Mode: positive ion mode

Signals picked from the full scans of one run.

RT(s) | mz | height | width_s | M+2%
5 | 128.950 | 3.9e1 | 4 | -
5 | 186.959 | 2.7e1 | 2 | -
6 | 112.960 | 1.4e1 | 12 | -
8 | 128.954 | 3.8e1 | 6 | -
8 | 114.967 | 1.4e1 | 5 | -
10 | 186.962 | 2.7e1 | 4 | -
10 | 118.943 | 1.3e1 | 4 | -
11 | 143.962 | 2.1e1 | 7 | -
13 | 145.932 | 3.1e1 | 8 | -
14 | 135.949 | 1.3e1 | 4 | -
14 | 130.966 | 4.3e1 | 15 | -
19 | 118.945 | 1.4e1 | 8 | -
19 | 128.952 | 4.5e1 | 20 | -
19 | 145.930 | 2.4e1 | 7 | -
21 | 118.942 | 1.5e1 | 3 | -
24 | 130.969 | 4.2e1 | 18 | -
26 | 128.955 | 3.8e1 | 8 | -
27 | 118.946 | 1.4e1 | 9 | -
28 | 145.932 | 1.8e1 | 4 | -
29 | 142.962 | 1.3e1 | 2 | -
31 | 186.958 | 2.3e1 | 6 | -
31 | 135.945 | 1.6e1 | 4 | -
32 | 114.971 | 1.3e1 | 8 | -
32 | 112.958 | 1.4e1 | 9 | -
33 | 142.965 | 1.3e1 | 4 | -
34 | 143.962 | 2.4e1 | 5 | -
34 | 145.935 | 2.3e1 | 7 | -
36 | 130.969 | 3.9e1 | 7 | -
36 | 117.937 | 2.6e1 | 6 | -
37 | 135.945 | 1.3e1 | 4 | -
38 | 128.953 | 3.8e1 | 9 | -
38 | 186.958 | 2.6e1 | 4 | -
39 | 118.945 | 1.6e1 | 4 | -
40 | 143.959 | 2.0e1 | 4 | -
41 | 146.166 | 2.9e1 | 5 | -
42 | 256.945 | 4.7e1 | 4 | -
42 | 496.903 | 4.4e1 | 4 | -
42 | 327.897 | 3.1e1 | 4 | -
42 | 587.815 | 2.5e1 | 4 | -
42 | 759.815 | 2.1e1 | 3 | -
42 | 531.850 | 1.8e1 | 3 | -
43 | 215.916 | 6.0e1 | 3 | -
43 | 441.874 | 5.6e1 | 4 | -
43 | 610.887 | 5.3e1 | 3 | -
43 | 100.026 | 5.1e1 | 3 | -
43 | 701.783 | 4.8e1 | 3 | -
43 | 498.904 | 4.2e1 | 3 | -
43 | 614.877 | 4.2e1 | 3 | -
43 | 529.867 | 4.1e1 | 3 | -
43 | 869.832 | 3.8e1 | 3 | -
43 | 756.838 | 3.7e1 | 3 | -
43 | 584.894 | 3.5e1 | 4 | -
43 | 105.005 | 3.2e1 | 5 | -
43 | 123.044 | 3.1e1 | 5 | -
43 | 497.906 | 3.0e1 | 4 | -
43 | 302.897 | 2.8e1 | 3 | -
43 | 683.814 | 2.3e1 | 3 | -
43 | 149.958 | 2.1e1 | 5 | -
43 | 787.806 | 2.1e1 | 3 | -
43 | 227.988 | 1.7e1 | 4 | -
43 | 303.892 | 1.6e1 | 4 | -
43 | 329.901 | 1.5e1 | 2 | -
43 | 132.999 | 4.0e1 | 4 | -
43 | 442.877 | 3.9e1 | 3 | -
43 | 232.929 | 3.6e1 | 4 | -
43 | 117.945 | 3.5e1 | 4 | -
43 | 481.855 | 3.4e1 | 3 | -
43 | 443.873 | 3.2e1 | 3 | -
43 | 483.853 | 2.8e1 | 3 | -
43 | 484.849 | 2.5e1 | 3 | -
43 | 704.787 | 2.1e1 | 3 | -
43 | 872.797 | 1.6e1 | 4 | -
44 | 445.820 | 3.9e1 | 3 | -
44 | 115.991 | 3.3e1 | 4 | -
44 | 152.039 | 3.2e1 | 4 | -
44 | 243.022 | 3.0e1 | 3 | -
44 | 130.018 | 2.4e1 | 5 | -
44 | 156.017 | 1.9e1 | 4 | -
44 | 500.897 | 1.8e1 | 4 | -
44 | 328.896 | 1.7e1 | 3 | -
44 | 399.820 | 1.7e1 | 4 | -
44 | 513.798 | 1.6e1 | 3 | -
44 | 116.987 | 3.0e1 | 4 | -
44 | 680.814 | 2.1e1 | 3 | -
44 | 285.898 | 2.0e1 | 2 | -
50 | 305.135 | 5.6e1 | 4 | -
50 | 292.820 | 3.2e1 | 2 | -
51 | 744.725 | 2.4e1 | 4 | -
51 | 544.733 | 5.7e1 | 4 | -
51 | 187.028 | 4.5e1 | 2 | -
51 | 408.808 | 2.1e1 | 3 | -
52 | 149.062 | 5.6e1 | 5 | -
52 | 221.026 | 3.0e1 | 4 | -
55 | 448.166 | 5.5e1 | 3 | -
55 | 120.067 | 5.4e1 | 7 | -
55 | 177.061 | 3.7e1 | 6 | -
55 | 305.132 | 3.3e1 | 3 | -
56 | 666.170 | 5.8e1 | 2 | -
56 | 885.256 | 5.4e1 | 2 | -
56 | 381.545 | 5.3e1 | 3 | -
56 | 152.058 | 4.8e1 | 3 | -
56 | 146.093 | 4.6e1 | 3 | -
56 | 1189.419 | 4.3e1 | 2 | -
56 | 324.062 | 3.9e1 | 2 | -
56 | 187.105 | 3.2e1 | 4 | -
56 | 225.017 | 4.9e1 | 3 | -
56 | 837.139 | 4.4e1 | 5 | -
57 | 1139.230 | 5.9e1 | 2 | -
57 | 728.142 | 5.4e1 | 2 | -
57 | 337.087 | 5.1e1 | 3 | -
57 | 115.041 | 2.6e1 | 5 | -
57 | 314.976 | 2.7e1 | 4 | -
58 | 227.021 | 3.7e1 | 3 | -
58 | 169.015 | 5.7e1 | 3 | -
58 | 143.037 | 2.8e1 | 4 | -
59 | 416.873 | 4.3e1 | 2 | -
59 | 189.039 | 2.7e1 | 5 | -
59 | 463.070 | 2.6e1 | 5 | -
59 | 524.199 | 2.5e1 | 2 | -
59 | 518.003 | 3.9e1 | 3 | -
60 | 652.930 | 5.1e1 | 5 | -
60 | 222.942 | 4.1e1 | 6 | -
60 | 210.943 | 3.4e1 | 7 | -
60 | 310.826 | 2.6e1 | 4 | -
60 | 171.017 | 2.2e1 | 5 | -
60 | 667.904 | 1.6e1 | 7 | -
61 | 912.028 | 1.9e1 | 6 | -
61 | 174.895 | 4.8e1 | 5 | -
62 | 212.846 | 4.5e1 | 6 | -
62 | 591.003 | 2.8e1 | 4 | -
62 | 305.139 | 1.7e1 | 3 | -
62 | 1201.240 | 1.4e1 | 3 | -
62 | 837.118 | 1.7e1 | 4 | -
63 | 667.892 | 2.0e1 | 6 | -
63 | 561.035 | 1.5e1 | 6 | -
63 | 105.112 | 1.3e1 | 4 | -
64 | 489.182 | 2.8e1 | 4 | -
64 | 861.116 | 1.8e1 | 3 | -
64 | 495.013 | 4.5e1 | 7 | -
64 | 275.994 | 3.7e1 | 16 | -
64 | 134.044 | 2.5e1 | 10 | -
64 | 738.153 | 1.5e1 | 5 | -
64 | 531.069 | 1.5e1 | 5 | -
65 | 147.075 | 4.3e1 | 7 | -
65 | 396.036 | 3.0e1 | 6 | -
65 | 279.042 | 3.0e1 | 3 | -
65 | 591.988 | 2.1e1 | 3 | -
65 | 335.060 | 2.1e1 | 4 | -
65 | 116.069 | 1.6e1 | 4 | -
65 | 455.099 | 1.4e1 | 4 | -
65 | 113.965 | 1.4e1 | 4 | -
66 | 127.041 | 2.7e1 | 12 | -
66 | 518.008 | 2.3e1 | 4 | -
67 | 230.992 | 4.3e1 | 6 | -
67 | 174.895 | 1.8e1 | 4 | -
68 | 205.951 | 2.1e1 | 9 | -
68 | 247.041 | 5.3e1 | 7 | -
68 | 265.017 | 3.1e1 | 8 | -
69 | 247.046 | 4.0e1 | 4 | -
69 | 157.012 | 2.9e1 | 7 | -
69 | 268.945 | 2.9e1 | 6 | -
70 | 139.005 | 1.8e1 | 6 | -
70 | 138.058 | 1.3e1 | 6 | -
70 | 368.002 | 1.4e1 | 3 | -
70 | 175.120 | 1.3e1 | 5 | -
71 | 277.966 | 4.4e1 | 3 | -
71 | 258.112 | 1.3e1 | 6 | -
72 | 113.967 | 1.5e1 | 10 | -
72 | 501.023 | 1.3e1 | 3 | -
72 | 495.014 | 2.3e1 | 6 | -
72 | 123.045 | 1.3e1 | 4 | -
73 | 215.016 | 1.9e1 | 7 | -
74 | 396.032 | 2.6e1 | 6 | -
74 | 145.051 | 1.3e1 | 5 | -
75 | 265.018 | 1.4e1 | 4 | -
75 | 264.019 | 1.6e1 | 8 | -
76 | 275.990 | 3.1e1 | 7 | -
76 | 261.042 | 1.9e1 | 7 | -
76 | 277.029 | 3.2e1 | 5 | -
76 | 128.954 | 1.7e1 | 6 | -
77 | 157.012 | 2.9e1 | 5 | -
78 | 134.043 | 1.4e1 | 4 | -
79 | 148.061 | 4.8e1 | 10 | -
79 | 247.043 | 4.3e1 | 8 | -
79 | 397.040 | 1.4e1 | 5 | -
79 | 514.128 | 3.2e1 | 5 | -
80 | 152.056 | 3.8e1 | 4 | -
80 | 543.114 | 5.6e1 | 3 | -
80 | 112.050 | 1.9e1 | 3 | -
80 | 215.012 | 1.5e1 | 5 | -
80 | 338.101 | 1.3e1 | 3 | -
81 | 124.042 | 3.6e1 | 4 | -
81 | 189.041 | 2.4e1 | 3 | -
81 | 115.042 | 1.7e1 | 7 | -
81 | 143.033 | 1.4e1 | 10 | -
82 | 242.986 | 2.2e1 | 3 | -
84 | 261.051 | 3.8e1 | 6 | -
84 | 264.015 | 1.4e1 | 2 | -
85 | 158.965 | 1.9e1 | 4 | -
85 | 130.048 | 4.6e1 | 3 | -
